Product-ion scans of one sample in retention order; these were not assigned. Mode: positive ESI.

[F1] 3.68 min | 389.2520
149.0193:7  152.0318:7  167.0367:7  181.0849:9  189.1230:12  210.0824:8  213.1067:8  252.9582:9  285.0755:6  333.1733:5  389.2508:100

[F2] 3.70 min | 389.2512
135.1194:5  149.0195:7  155.1168:9  164.9330:7  195.0792:6  222.0600:8  253.1200:8  282.0969:7  307.0944:7  318.0579:9  364.2487:7  387.1454:5  389.2491:100

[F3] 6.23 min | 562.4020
95.0898:20  101.0949:19  197.1125:18  223.0908:31  283.1748:20  372.2085:18  562.4005:100

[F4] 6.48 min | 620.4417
250.9133:8  269.9328:7  273.1645:6  291.9349:7  311.9410:6  331.9529:8  353.9505:6  371.9673:6  393.9702:20  413.9801:8  415.9743:11  455.9864:15  457.9841:7  475.9972:15  477.9911:25  540.0068:54  558.0197:20  620.4409:100

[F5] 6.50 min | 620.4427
247.9397:6  248.9751:7  291.9366:5  329.9677:5  331.9568:6  351.9598:6  354.9301:5  393.9668:17  411.9797:5  413.9756:9  415.9717:7  457.9878:8  475.9922:11  477.9871:14  540.0063:37  541.0135:9  558.0145:7  620.4423:100

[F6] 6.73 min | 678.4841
125.0963:2  209.0621:2  227.1262:2  239.0910:2  277.1750:2  293.2188:3  295.1554:3  306.2156:2  317.1139:3  351.1759:4  355.2629:2  374.1515:3  466.9084:3  469.2479:3  491.2373:3  675.4691:2  675.9581:3  678.4838:100

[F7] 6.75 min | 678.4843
125.0941:2  211.0363:1  229.1313:1  241.1485:2  263.0793:2  288.9277:1  311.1947:2  503.3521:2  510.3327:2  518.8981:1  577.0945:1  604.6414:1  676.2042:1  676.4843:1  678.4852:100

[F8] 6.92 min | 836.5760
177.1485:12  184.0676:16  193.0903:12  227.1234:12  235.1320:11  290.9620:13  318.9497:11  376.0990:12  382.1869:11  549.3114:11  802.2994:12  807.1011:11  836.5784:100

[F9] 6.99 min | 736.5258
735.5228:100  735.6841:1  736.5262:42

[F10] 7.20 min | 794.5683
793.4056:1  793.5652:100  793.7990:1  794.5676:43  794.8123:1

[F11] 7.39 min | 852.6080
109.1442:2  115.1126:2  173.1546:1  177.1352:2  231.1972:2  232.1960:2  283.2690:3  284.2711:2  285.2690:2  289.1848:2  295.1176:2  383.0907:2  483.3593:2  644.6219:2  848.6626:2  850.6996:2  850.9302:2  852.6083:100

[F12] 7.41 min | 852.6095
115.1109:1  117.0818:1  173.1516:2  231.1959:1  232.1944:1  849.7136:1  852.6086:100

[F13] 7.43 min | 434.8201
86.9933:43  104.0066:49  170.1031:49  173.1502:33  179.1312:43  182.1504:39  193.1207:53  198.1259:39  213.1067:61  232.1276:45  280.0133:42  313.2008:50  331.2023:34  369.2600:100  370.2553:55  377.2004:55  389.2495:70  429.2387:50

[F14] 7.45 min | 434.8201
97.0573:54  99.0450:72  117.0881:56  153.0889:56  165.1350:56  175.0791:70  191.0590:100  311.2148:37  369.2618:91  371.2375:37  387.2635:77  390.1898:61  427.2926:86  430.2774:44

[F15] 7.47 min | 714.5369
89.0643:4  100.1142:3  133.0846:11  143.0967:3  144.0703:5  184.0800:4  206.0238:4  235.1260:5  245.1426:4  283.2083:7  283.2639:100  283.3094:5  284.2680:13  327.2977:4  362.9651:5  386.1919:4  425.1230:4  481.5753:4

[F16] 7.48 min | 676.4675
123.0511:4  123.1196:4  183.0655:5  184.0746:4  186.0495:4  227.1395:4  233.0845:5  271.0916:5  285.2573:4  361.2427:4  379.2837:3  420.2427:4  482.0644:4  558.4037:5  605.0964:4  656.4670:4  671.6002:4  676.4708:100

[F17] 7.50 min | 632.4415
136.0601:3  193.0765:3  233.1483:3  241.0626:3  261.1831:3  283.2640:2  284.2682:2  286.2687:2  297.1429:3  375.1964:2  376.2047:3  545.0118:3  565.8162:3  630.4390:2  630.8094:3  632.4410:100

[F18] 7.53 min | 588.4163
159.0252:4  284.2590:3  295.1313:3  491.7713:4  585.7832:2  585.9687:4  588.4162:100

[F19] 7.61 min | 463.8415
89.1181:48  93.9032:44  95.0879:45  115.1127:66  117.0979:44  193.0715:44  231.2003:52  255.1560:61  274.2155:48  311.2149:48  312.2248:48  313.2022:64  369.2614:55  371.2065:45  371.2366:100  389.2509:68  429.2810:74  447.3023:58

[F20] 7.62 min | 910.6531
173.1545:1  906.6998:1  908.6937:1  910.6525:100

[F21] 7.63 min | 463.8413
173.1535:100  175.1308:38  181.0850:26  223.1295:26  273.1640:34  311.2176:42  313.2021:36  331.2106:34  369.2597:31  371.2407:54  389.2515:64  429.2791:99  445.3192:28  447.2956:50  448.2871:48

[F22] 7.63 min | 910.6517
173.1539:1  906.6973:1  910.6527:100

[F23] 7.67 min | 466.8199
91.0553:7  117.0918:7  137.0956:7  161.0631:7  181.0794:8  273.1674:10  314.2014:7  353.2345:7  369.2607:11  370.2639:10  371.2384:13  389.2519:9  390.2464:7  429.2879:9  442.4337:7  446.3142:7  448.2163:7  466.8197:100

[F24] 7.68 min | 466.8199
95.0799:10  115.1106:17  117.0868:14  123.0843:10  129.0673:11  137.1342:17  147.0541:12  171.0965:10  173.1518:11  200.0251:10  213.1646:11  331.1992:8  371.2544:13  388.2328:13  427.3101:8  448.2752:10  460.3724:11  466.8186:100

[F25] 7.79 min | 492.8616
103.9866:33  117.0900:90  157.1198:44  173.1537:100  175.1307:37  231.1902:50  233.1716:57  273.1668:38  311.2174:68  329.2294:61  349.2502:40  369.2559:34  371.2391:65  387.2748:52  389.2504:37  429.2807:81  445.3128:43  447.2867:50

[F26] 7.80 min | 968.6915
115.1123:1  117.0914:1  173.1540:4  174.1549:2  231.1951:1  968.6937:100

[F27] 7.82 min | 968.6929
115.1113:1  173.1538:1  968.6938:100

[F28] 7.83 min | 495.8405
117.0892:2  139.0701:2  173.1541:5  311.2175:3  331.2076:3  369.2600:4  371.2437:4  372.2415:2  387.2732:2  389.2523:2  427.3028:3  429.2819:7  445.3089:3  447.2931:4  487.3265:4  495.8411:100

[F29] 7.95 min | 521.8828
101.0697:55  115.1111:100  117.0913:92  123.0422:45  159.1206:52  173.1532:58  175.1323:50  177.0266:45  181.0501:45  195.0629:47  231.1908:53  270.3182:58  328.9172:56  332.2665:45  387.2816:42  389.2503:55  429.2811:50  487.3253:86

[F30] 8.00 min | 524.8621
115.1126:1  117.0888:2  173.1542:3  311.2196:1  313.1956:1  331.2097:1  369.2598:3  371.2395:2  372.2454:1  387.2700:2  427.3058:1  429.2816:4  445.3113:2  447.2951:1  485.3443:1  503.3516:1  505.3351:3  524.8618:100

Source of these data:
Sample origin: Homo sapiens
Instrument: maXis
Sample: time: lab visit; method: reverse phase C18, ESI positive, maXis Impact HD; side: Right; material: axilla skin swab; clinical group: transplant recipients, chronic illness; extract: methanol 100%; treatment: immunosuppressant therapy after organ transplant
Study: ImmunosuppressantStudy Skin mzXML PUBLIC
